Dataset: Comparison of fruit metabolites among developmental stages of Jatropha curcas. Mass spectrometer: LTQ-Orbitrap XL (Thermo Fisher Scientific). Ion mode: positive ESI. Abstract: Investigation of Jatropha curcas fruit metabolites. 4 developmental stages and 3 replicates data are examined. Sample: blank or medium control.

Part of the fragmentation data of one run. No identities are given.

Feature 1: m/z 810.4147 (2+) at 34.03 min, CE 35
(666.021 : 13)
(680.044 : 52)
(681.007 : 10)
(722.598 : 13)
(736.616 : 100)
(737.394 : 15)
(788.024 : 18)
(801.829 : 29)
(1164.422 : 19)
(1165.443 : 15)

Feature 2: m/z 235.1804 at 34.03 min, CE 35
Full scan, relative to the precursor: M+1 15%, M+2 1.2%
(86.063 : 75)
(87.089 : 42)
(151.116 : 12)
(166.093 : 100)
(221.115 : 4)

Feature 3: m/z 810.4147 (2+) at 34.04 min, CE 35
(679.753 : 29)
(680.528 : 31)
(722.583 : 12)
(736.609 : 100)
(737.592 : 21)
(787.881 : 11)
(801.821 : 13)
(1065.465 : 10)
(1164.485 : 19)
(1165.547 : 13)

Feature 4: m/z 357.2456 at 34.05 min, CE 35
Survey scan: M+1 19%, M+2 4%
(321.197 : 9)
(339.124 : 100)
(340.217 : 8)

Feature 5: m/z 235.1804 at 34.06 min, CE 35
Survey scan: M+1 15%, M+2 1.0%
(86.062 : 100)
(87.053 : 7)
(166.075 : 13)

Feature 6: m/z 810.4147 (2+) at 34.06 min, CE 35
(666.164 : 20)
(680.121 : 61)
(681.137 : 17)
(722.669 : 18)
(736.362 : 50)
(737.003 : 100)
(788.240 : 18)
(802.145 : 67)
(1164.469 : 23)
(1165.547 : 19)

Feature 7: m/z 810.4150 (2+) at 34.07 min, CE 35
(666.092 : 13)
(679.892 : 33)
(680.539 : 25)
(722.580 : 13)
(736.576 : 100)
(737.583 : 16)
(787.832 : 11)
(801.719 : 15)
(1164.452 : 20)
(1165.534 : 14)

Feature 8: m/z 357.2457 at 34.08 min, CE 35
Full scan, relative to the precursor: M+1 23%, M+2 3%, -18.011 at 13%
(321.244 : 11)
(338.175 : 13)
(339.205 : 100)
(340.201 : 5)

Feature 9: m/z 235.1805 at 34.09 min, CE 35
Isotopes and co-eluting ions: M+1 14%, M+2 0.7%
(86.072 : 100)
(87.039 : 6)
(166.093 : 15)

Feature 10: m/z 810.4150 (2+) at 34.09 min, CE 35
(666.577 : 14)
(679.734 : 21)
(680.552 : 44)
(736.666 : 100)
(737.511 : 19)
(788.173 : 13)
(801.828 : 30)
(802.448 : 36)
(1164.454 : 17)
(1165.535 : 20)

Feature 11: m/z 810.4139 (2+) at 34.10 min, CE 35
(680.063 : 46)
(722.609 : 11)
(736.583 : 100)
(737.517 : 21)
(787.808 : 10)
(788.466 : 8)
(801.773 : 14)
(1065.404 : 8)
(1164.535 : 21)
(1165.517 : 10)

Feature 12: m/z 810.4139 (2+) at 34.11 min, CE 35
(666.112 : 20)
(679.830 : 41)
(680.511 : 51)
(722.644 : 19)
(736.311 : 88)
(737.054 : 100)
(788.091 : 27)
(801.894 : 50)
(1164.444 : 33)
(1165.518 : 18)

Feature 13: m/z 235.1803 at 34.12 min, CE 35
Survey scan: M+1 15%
(86.050 : 100)
(87.050 : 6)
(166.098 : 13)

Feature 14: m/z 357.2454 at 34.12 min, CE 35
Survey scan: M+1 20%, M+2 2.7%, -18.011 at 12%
(321.255 : 11)
(339.168 : 100)

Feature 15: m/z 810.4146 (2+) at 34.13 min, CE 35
(666.083 : 23)
(680.063 : 83)
(681.131 : 18)
(722.838 : 22)
(736.378 : 100)
(737.118 : 91)
(788.176 : 20)
(801.853 : 23)
(1164.438 : 32)
(1165.531 : 18)

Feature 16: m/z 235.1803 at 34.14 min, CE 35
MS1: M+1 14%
(86.088 : 100)
(87.101 : 6)
(166.098 : 13)

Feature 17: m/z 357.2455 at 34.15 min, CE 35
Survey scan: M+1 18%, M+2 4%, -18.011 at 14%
(321.246 : 10)
(338.404 : 22)
(339.259 : 100)
(340.246 : 7)

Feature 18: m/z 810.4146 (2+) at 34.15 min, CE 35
(680.103 : 67)
(680.986 : 15)
(722.765 : 20)
(736.367 : 48)
(737.017 : 100)
(788.219 : 19)
(801.575 : 12)
(802.214 : 62)
(1164.416 : 20)
(1165.502 : 21)

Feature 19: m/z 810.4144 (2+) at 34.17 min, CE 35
(666.102 : 13)
(680.052 : 53)
(680.926 : 9)
(722.630 : 14)
(736.596 : 100)
(737.642 : 17)
(787.898 : 12)
(801.908 : 15)
(1164.485 : 19)
(1165.474 : 10)

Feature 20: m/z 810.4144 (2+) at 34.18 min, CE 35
(679.813 : 21)
(680.535 : 30)
(722.631 : 14)
(736.616 : 100)
(737.583 : 18)
(788.120 : 16)
(801.767 : 24)
(802.468 : 9)
(1164.465 : 19)
(1165.513 : 11)

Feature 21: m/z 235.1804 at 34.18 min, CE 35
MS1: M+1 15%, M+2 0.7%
(86.051 : 100)
(87.069 : 6)
(151.088 : 2)
(166.068 : 12)

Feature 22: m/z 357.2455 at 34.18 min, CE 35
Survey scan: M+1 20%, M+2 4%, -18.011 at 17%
(321.222 : 10)
(339.187 : 100)

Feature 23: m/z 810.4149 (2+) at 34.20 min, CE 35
(679.832 : 27)
(680.531 : 24)
(722.746 : 12)
(736.561 : 100)
(737.521 : 20)
(788.611 : 10)
(801.747 : 13)
(1164.575 : 17)
(1165.460 : 9)
(1221.468 : 8)

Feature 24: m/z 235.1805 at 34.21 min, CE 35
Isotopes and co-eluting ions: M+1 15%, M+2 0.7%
(86.074 : 100)
(87.110 : 6)
(166.109 : 14)

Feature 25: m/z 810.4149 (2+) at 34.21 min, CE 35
(666.110 : 11)
(679.894 : 34)
(680.544 : 25)
(722.609 : 11)
(736.640 : 100)
(737.631 : 20)
(788.531 : 10)
(801.817 : 26)
(1164.395 : 18)
(1165.540 : 13)

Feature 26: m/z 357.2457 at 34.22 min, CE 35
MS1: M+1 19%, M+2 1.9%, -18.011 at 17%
(245.270 : 2)
(321.292 : 9)
(339.220 : 100)

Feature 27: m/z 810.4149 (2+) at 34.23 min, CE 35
(666.591 : 13)
(680.036 : 78)
(681.041 : 19)
(736.380 : 100)
(737.114 : 94)
(788.547 : 17)
(801.823 : 24)
(1065.428 : 12)
(1164.442 : 28)
(1165.511 : 19)

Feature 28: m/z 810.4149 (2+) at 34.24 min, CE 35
(666.130 : 12)
(680.100 : 54)
(722.659 : 14)
(736.544 : 100)
(737.501 : 22)
(787.796 : 9)
(788.546 : 12)
(801.753 : 24)
(1164.398 : 20)
(1165.458 : 12)

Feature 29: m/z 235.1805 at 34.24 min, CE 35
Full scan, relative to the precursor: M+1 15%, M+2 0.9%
(86.029 : 100)
(87.100 : 6)
(166.051 : 12)

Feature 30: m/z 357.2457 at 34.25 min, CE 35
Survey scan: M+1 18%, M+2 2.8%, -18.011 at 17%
(321.187 : 8)
(339.209 : 100)

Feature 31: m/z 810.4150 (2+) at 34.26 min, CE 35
(666.091 : 17)
(680.092 : 83)
(680.959 : 15)
(722.652 : 20)
(736.314 : 83)
(737.048 : 100)
(788.124 : 30)
(801.752 : 22)
(1164.503 : 30)
(1165.478 : 20)

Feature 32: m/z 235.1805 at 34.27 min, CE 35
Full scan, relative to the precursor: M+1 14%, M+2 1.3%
(86.069 : 100)
(87.048 : 5)
(166.087 : 14)

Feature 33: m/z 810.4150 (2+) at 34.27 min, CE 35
(666.092 : 21)
(680.083 : 86)
(681.087 : 18)
(722.622 : 21)
(736.378 : 96)
(737.085 : 100)
(788.119 : 21)
(801.838 : 41)
(1164.440 : 30)
(1165.538 : 20)

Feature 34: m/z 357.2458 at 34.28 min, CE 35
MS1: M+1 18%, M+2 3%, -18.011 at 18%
(321.321 : 9)
(339.216 : 100)

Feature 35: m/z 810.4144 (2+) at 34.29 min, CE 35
(666.068 : 14)
(680.082 : 52)
(681.058 : 11)
(722.606 : 11)
(736.551 : 100)
(737.530 : 21)
(793.458 : 9)
(801.870 : 19)
(1164.536 : 19)
(1165.533 : 10)

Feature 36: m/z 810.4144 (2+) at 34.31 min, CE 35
(666.142 : 12)
(680.079 : 51)
(722.610 : 9)
(736.615 : 100)
(737.648 : 19)
(787.835 : 9)
(788.621 : 10)
(801.805 : 24)
(1164.481 : 19)
(1165.507 : 12)

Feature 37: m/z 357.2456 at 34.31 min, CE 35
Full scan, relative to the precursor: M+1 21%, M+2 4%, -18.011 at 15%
(245.264 : 2)
(321.271 : 9)
(339.171 : 100)

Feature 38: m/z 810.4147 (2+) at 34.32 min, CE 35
(666.132 : 14)
(680.083 : 51)
(681.045 : 9)
(722.613 : 12)
(736.604 : 100)
(737.533 : 22)
(788.082 : 16)
(801.892 : 14)
(1164.466 : 19)
(1165.535 : 12)

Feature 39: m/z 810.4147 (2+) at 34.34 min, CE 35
(666.171 : 19)
(679.816 : 33)
(680.540 : 46)
(722.637 : 20)
(736.331 : 78)
(737.064 : 100)
(787.873 : 14)
(802.044 : 39)
(1164.512 : 26)
(1165.504 : 19)

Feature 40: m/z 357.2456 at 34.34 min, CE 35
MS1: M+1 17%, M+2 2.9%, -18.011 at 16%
(245.306 : 3)
(321.233 : 8)
(339.163 : 100)

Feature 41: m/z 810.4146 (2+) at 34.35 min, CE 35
(666.064 : 12)
(680.081 : 47)
(722.636 : 12)
(736.101 : 11)
(736.726 : 100)
(788.041 : 11)
(801.703 : 11)
(1164.423 : 16)
(1165.508 : 12)
(1221.472 : 8)

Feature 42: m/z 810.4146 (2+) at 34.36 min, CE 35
(666.100 : 12)
(679.805 : 25)
(680.483 : 27)
(722.677 : 14)
(736.598 : 100)
(737.451 : 19)
(788.531 : 10)
(801.738 : 27)
(1164.493 : 19)
(1165.474 : 13)

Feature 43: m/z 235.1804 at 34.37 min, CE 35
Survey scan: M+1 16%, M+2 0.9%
(86.038 : 100)
(87.119 : 6)
(166.092 : 13)

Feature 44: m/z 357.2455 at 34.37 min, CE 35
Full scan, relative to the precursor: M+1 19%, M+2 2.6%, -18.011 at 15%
(245.262 : 2)
(321.239 : 8)
(339.189 : 100)

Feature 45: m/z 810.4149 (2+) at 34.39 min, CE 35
(666.042 : 20)
(680.174 : 91)
(722.619 : 25)
(736.343 : 100)
(737.140 : 98)
(788.027 : 23)
(801.706 : 24)
(1065.408 : 14)
(1164.414 : 32)
(1165.467 : 19)

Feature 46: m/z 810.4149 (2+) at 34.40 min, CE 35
(679.783 : 29)
(680.529 : 32)
(722.589 : 13)
(736.572 : 100)
(737.557 : 23)
(787.970 : 14)
(801.819 : 30)
(1065.441 : 10)
(1164.469 : 23)
(1165.520 : 13)

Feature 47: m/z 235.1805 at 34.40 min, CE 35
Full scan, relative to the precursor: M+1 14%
(86.039 : 100)
(87.049 : 5)
(151.036 : 2)
(166.101 : 13)

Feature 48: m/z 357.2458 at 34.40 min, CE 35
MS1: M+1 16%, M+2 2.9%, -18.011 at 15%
(245.299 : 2)
(321.211 : 9)
(339.227 : 100)

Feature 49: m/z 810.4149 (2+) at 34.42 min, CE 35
(666.179 : 15)
(679.796 : 27)
(680.593 : 34)
(722.708 : 13)
(736.593 : 100)
(737.653 : 14)
(788.200 : 17)
(801.752 : 14)
(1164.490 : 18)
(1165.536 : 12)

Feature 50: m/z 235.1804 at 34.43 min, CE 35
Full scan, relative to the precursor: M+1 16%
(86.049 : 100)
(87.106 : 6)
(166.082 : 12)

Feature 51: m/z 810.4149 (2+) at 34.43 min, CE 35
(666.096 : 12)
(679.771 : 28)
(680.546 : 26)
(722.590 : 11)
(736.567 : 100)
(737.534 : 24)
(788.651 : 14)
(801.779 : 29)
(1164.479 : 18)
(1165.515 : 13)

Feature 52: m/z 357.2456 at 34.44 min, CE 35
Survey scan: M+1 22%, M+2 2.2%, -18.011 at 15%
(321.256 : 9)
(339.167 : 100)

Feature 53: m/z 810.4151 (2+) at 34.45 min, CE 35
(665.996 : 19)
(680.063 : 86)
(681.121 : 14)
(722.599 : 22)
(736.405 : 100)
(737.057 : 89)
(788.091 : 26)
(801.762 : 23)
(1164.429 : 28)
(1165.469 : 19)

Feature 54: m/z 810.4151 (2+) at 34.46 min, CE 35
(666.069 : 11)
(680.077 : 45)
(722.654 : 11)
(736.597 : 100)
(737.641 : 18)
(788.607 : 11)
(801.791 : 25)
(1065.464 : 8)
(1164.454 : 16)
(1165.494 : 11)

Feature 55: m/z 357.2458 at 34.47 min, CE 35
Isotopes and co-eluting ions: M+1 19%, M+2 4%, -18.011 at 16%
(245.214 : 2)
(321.229 : 9)
(339.232 : 100)

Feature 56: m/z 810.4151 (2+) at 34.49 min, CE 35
(666.122 : 18)
(679.846 : 49)
(680.570 : 43)
(722.649 : 21)
(736.390 : 91)
(737.165 : 100)
(787.878 : 15)
(801.806 : 40)
(1164.479 : 27)
(1165.472 : 21)

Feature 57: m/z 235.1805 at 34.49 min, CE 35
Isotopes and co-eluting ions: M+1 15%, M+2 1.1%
(86.034 : 100)
(87.051 : 6)
(166.085 : 15)

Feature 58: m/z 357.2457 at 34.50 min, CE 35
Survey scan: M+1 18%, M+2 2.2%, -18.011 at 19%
(245.261 : 2)
(321.235 : 10)
(339.177 : 100)

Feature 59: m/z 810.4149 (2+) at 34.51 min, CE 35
(679.812 : 33)
(680.663 : 28)
(723.117 : 8)
(736.600 : 100)
(737.568 : 17)
(788.036 : 16)
(801.794 : 13)
(1065.458 : 7)
(1164.447 : 15)
(1165.464 : 12)

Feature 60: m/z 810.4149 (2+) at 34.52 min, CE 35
(680.033 : 47)
(681.039 : 12)
(722.674 : 12)
(736.591 : 100)
(737.599 : 17)
(788.066 : 16)
(802.141 : 27)
(1164.508 : 18)
(1165.518 : 9)
(1221.488 : 8)

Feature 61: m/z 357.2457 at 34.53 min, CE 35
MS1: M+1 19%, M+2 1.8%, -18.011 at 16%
(245.169 : 2)
(321.248 : 9)
(339.210 : 100)

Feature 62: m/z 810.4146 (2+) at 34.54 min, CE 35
(666.119 : 14)
(680.088 : 53)
(680.934 : 10)
(722.680 : 12)
(736.607 : 100)
(737.582 : 17)
(787.842 : 9)
(801.796 : 16)
(1164.433 : 22)
(1165.526 : 13)

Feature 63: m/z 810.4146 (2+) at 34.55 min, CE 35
(666.124 : 12)
(680.101 : 49)
(681.120 : 9)
(722.597 : 11)
(736.582 : 100)
(737.594 : 21)
(788.044 : 14)
(801.928 : 29)
(1164.447 : 18)
(1165.477 : 12)

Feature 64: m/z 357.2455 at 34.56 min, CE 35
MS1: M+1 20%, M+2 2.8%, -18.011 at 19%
(245.155 : 2)
(321.201 : 9)
(339.197 : 100)

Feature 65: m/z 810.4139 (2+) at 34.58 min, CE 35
(666.076 : 14)
(680.043 : 52)
(681.073 : 10)
(722.599 : 14)
(736.581 : 100)
(737.554 : 20)
(788.050 : 18)
(802.069 : 12)
(1164.485 : 21)
(1165.539 : 11)

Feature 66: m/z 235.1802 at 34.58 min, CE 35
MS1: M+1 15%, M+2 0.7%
(86.030 : 100)
(87.028 : 6)
(166.021 : 14)

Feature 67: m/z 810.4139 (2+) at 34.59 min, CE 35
(665.890 : 9)
(680.055 : 48)
(681.034 : 11)
(722.630 : 11)
(736.603 : 100)
(737.513 : 19)
(788.068 : 16)
(801.785 : 27)
(1164.500 : 16)
(1165.497 : 12)

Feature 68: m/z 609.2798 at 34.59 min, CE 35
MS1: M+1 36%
(195.094 : 20)
(366.284 : 11)
(368.200 : 11)
(397.247 : 71)
(398.268 : 100)
(436.264 : 14)
(437.180 : 12)
(448.238 : 73)
(449.237 : 93)
(578.344 : 33)

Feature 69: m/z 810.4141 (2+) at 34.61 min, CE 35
(666.300 : 8)
(679.826 : 26)
(680.496 : 27)
(736.597 : 100)
(737.595 : 14)
(788.089 : 15)
(801.926 : 12)
(1065.397 : 8)
(1164.561 : 17)
(1165.532 : 9)

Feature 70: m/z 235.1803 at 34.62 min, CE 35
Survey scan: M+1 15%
(86.052 : 100)
(87.099 : 6)
(151.164 : 2)
(166.049 : 13)

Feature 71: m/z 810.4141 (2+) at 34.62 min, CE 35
(666.089 : 18)
(680.028 : 79)
(681.090 : 20)
(736.361 : 98)
(737.139 : 100)
(788.079 : 22)
(801.965 : 56)
(1164.516 : 34)
(1165.506 : 20)
(1221.433 : 14)

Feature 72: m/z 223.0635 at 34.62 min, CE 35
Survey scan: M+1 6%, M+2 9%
(152.066 : 3)
(205.141 : 3)
(207.030 : 100)
(208.964 : 9)

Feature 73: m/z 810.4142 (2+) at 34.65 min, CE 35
(666.098 : 20)
(679.834 : 46)
(680.494 : 52)
(722.623 : 22)
(736.409 : 100)
(737.084 : 100)
(788.132 : 31)
(802.073 : 46)
(1164.452 : 32)
(1165.487 : 18)

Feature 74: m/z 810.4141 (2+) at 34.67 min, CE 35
(666.072 : 20)
(680.062 : 81)
(681.094 : 16)
(736.341 : 100)
(737.037 : 88)
(788.055 : 29)
(801.776 : 26)
(1065.471 : 15)
(1164.481 : 31)
(1165.493 : 19)

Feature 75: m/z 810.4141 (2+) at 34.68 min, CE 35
(666.625 : 14)
(680.053 : 75)
(680.989 : 15)
(722.622 : 21)
(736.392 : 100)
(737.055 : 90)
(788.099 : 24)
(802.082 : 44)
(1164.425 : 34)
(1165.473 : 20)

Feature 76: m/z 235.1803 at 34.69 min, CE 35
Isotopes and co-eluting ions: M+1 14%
(86.050 : 100)
(87.071 : 38)
(151.039 : 13)
(166.077 : 100)
(221.177 : 3)

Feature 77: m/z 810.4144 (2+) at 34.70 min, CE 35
(666.073 : 21)
(679.833 : 46)
(680.610 : 51)
(722.623 : 19)
(736.397 : 100)
(737.103 : 95)
(788.033 : 22)
(801.988 : 15)
(1164.449 : 30)
(1165.431 : 19)

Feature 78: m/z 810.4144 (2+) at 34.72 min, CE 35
(666.104 : 20)
(679.885 : 36)
(680.496 : 53)
(722.698 : 20)
(736.319 : 64)
(737.021 : 100)
(801.794 : 56)
(802.505 : 34)
(1164.479 : 26)
(1165.512 : 21)

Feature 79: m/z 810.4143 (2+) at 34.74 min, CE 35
(666.091 : 11)
(679.766 : 26)
(680.510 : 30)
(722.650 : 11)
(736.589 : 100)
(737.538 : 18)
(788.073 : 15)
(801.768 : 22)
(1164.458 : 18)
(1165.487 : 11)

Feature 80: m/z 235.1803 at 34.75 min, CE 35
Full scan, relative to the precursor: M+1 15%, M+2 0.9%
(86.064 : 81)
(87.081 : 39)
(151.046 : 13)
(166.057 : 100)
(221.130 : 3)

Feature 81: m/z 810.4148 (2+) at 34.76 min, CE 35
(666.094 : 18)
(679.793 : 47)
(680.681 : 49)
(736.341 : 100)
(737.166 : 88)
(788.597 : 14)
(801.859 : 24)
(1164.490 : 25)
(1165.490 : 17)
(1221.578 : 15)

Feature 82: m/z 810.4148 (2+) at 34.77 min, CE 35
(680.078 : 88)
(681.098 : 13)
(722.687 : 22)
(736.376 : 92)
(737.032 : 100)
(788.122 : 25)
(801.879 : 53)
(1065.385 : 14)
(1164.493 : 32)
(1165.520 : 18)

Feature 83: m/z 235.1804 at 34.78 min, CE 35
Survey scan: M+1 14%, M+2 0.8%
(86.037 : 93)
(87.075 : 39)
(151.028 : 13)
(166.074 : 100)
(221.044 : 4)

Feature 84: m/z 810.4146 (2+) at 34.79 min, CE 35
(679.882 : 34)
(680.541 : 25)
(722.627 : 11)
(736.564 : 100)
(737.517 : 23)
(787.984 : 13)
(801.723 : 11)
(1164.453 : 17)
(1165.500 : 12)
(1221.454 : 10)

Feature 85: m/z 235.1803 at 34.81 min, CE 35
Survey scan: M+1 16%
(86.065 : 100)
(87.075 : 6)
(166.107 : 15)

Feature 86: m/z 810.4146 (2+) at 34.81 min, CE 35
(666.122 : 18)
(680.139 : 56)
(680.990 : 14)
(722.711 : 15)
(736.676 : 100)
(737.574 : 24)
(788.161 : 16)
(802.124 : 65)
(1164.467 : 21)
(1165.497 : 18)

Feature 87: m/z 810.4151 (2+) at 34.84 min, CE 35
(680.083 : 48)
(681.015 : 11)
(722.574 : 12)
(736.556 : 100)
(737.544 : 26)
(788.086 : 15)
(801.933 : 32)
(1065.439 : 8)
(1164.478 : 19)
(1165.484 : 12)

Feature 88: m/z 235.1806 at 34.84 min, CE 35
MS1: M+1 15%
(86.086 : 73)
(87.055 : 39)
(151.048 : 13)
(166.067 : 100)
(221.176 : 3)

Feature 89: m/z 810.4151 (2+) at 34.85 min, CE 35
(666.077 : 19)
(680.076 : 76)
(681.013 : 17)
(722.609 : 20)
(736.446 : 100)
(737.100 : 67)
(788.074 : 24)
(801.972 : 24)
(1164.477 : 28)
(1165.484 : 18)

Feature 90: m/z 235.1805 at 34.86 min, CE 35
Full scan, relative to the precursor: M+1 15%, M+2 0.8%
(86.031 : 100)
(166.054 : 12)

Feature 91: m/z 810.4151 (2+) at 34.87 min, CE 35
(666.134 : 24)
(680.015 : 82)
(681.026 : 21)
(736.289 : 100)
(736.922 : 89)
(737.557 : 35)
(788.126 : 32)
(801.794 : 50)
(1164.479 : 34)
(1165.462 : 21)

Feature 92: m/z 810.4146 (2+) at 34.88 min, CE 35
(666.590 : 8)
(680.041 : 49)
(681.011 : 12)
(736.578 : 100)
(737.602 : 17)
(788.150 : 16)
(802.061 : 10)
(1065.474 : 9)
(1164.450 : 18)
(1165.516 : 12)

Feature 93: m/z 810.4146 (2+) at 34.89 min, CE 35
(679.848 : 25)
(680.591 : 28)
(722.636 : 12)
(736.599 : 100)
(737.617 : 17)
(787.851 : 10)
(788.565 : 11)
(801.941 : 33)
(1164.498 : 18)
(1165.513 : 12)

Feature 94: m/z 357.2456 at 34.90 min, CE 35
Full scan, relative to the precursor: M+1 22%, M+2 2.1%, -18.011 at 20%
(245.256 : 3)
(263.259 : 2)
(321.245 : 10)
(339.189 : 100)

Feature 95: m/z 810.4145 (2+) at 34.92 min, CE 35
(666.692 : 8)
(679.855 : 32)
(680.670 : 26)
(722.634 : 13)
(736.615 : 100)
(737.620 : 17)
(788.092 : 18)
(801.891 : 17)
(1164.474 : 19)
(1165.511 : 12)

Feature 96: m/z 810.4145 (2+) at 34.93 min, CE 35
(680.090 : 83)
(722.606 : 18)
(736.417 : 100)
(737.049 : 93)
(788.090 : 24)
(801.466 : 13)
(802.097 : 37)
(1065.443 : 13)
(1164.496 : 29)
(1165.586 : 19)

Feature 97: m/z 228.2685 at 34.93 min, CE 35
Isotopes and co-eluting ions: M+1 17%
(71.098 : 17)
(85.100 : 10)
(129.147 : 8)
(175.184 : 11)
(191.138 : 22)
(193.184 : 15)
(207.244 : 26)
(209.167 : 100)
(210.151 : 23)
(211.096 : 48)

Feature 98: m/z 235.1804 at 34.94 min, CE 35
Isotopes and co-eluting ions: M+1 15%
(86.080 : 79)
(87.077 : 39)
(151.052 : 12)
(166.070 : 100)
(221.204 : 3)

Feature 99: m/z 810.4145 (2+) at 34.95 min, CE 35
(666.046 : 15)
(680.038 : 48)
(681.001 : 12)
(722.458 : 9)
(736.580 : 100)
(737.466 : 11)
(788.023 : 16)
(801.760 : 13)
(1164.417 : 17)
(1165.504 : 13)

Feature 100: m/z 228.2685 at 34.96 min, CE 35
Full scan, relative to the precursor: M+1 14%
(85.098 : 14)
(128.974 : 7)
(185.217 : 7)
(191.143 : 20)
(193.235 : 20)
(199.141 : 8)
(207.062 : 24)
(208.155 : 15)
(209.174 : 100)
(211.209 : 39)
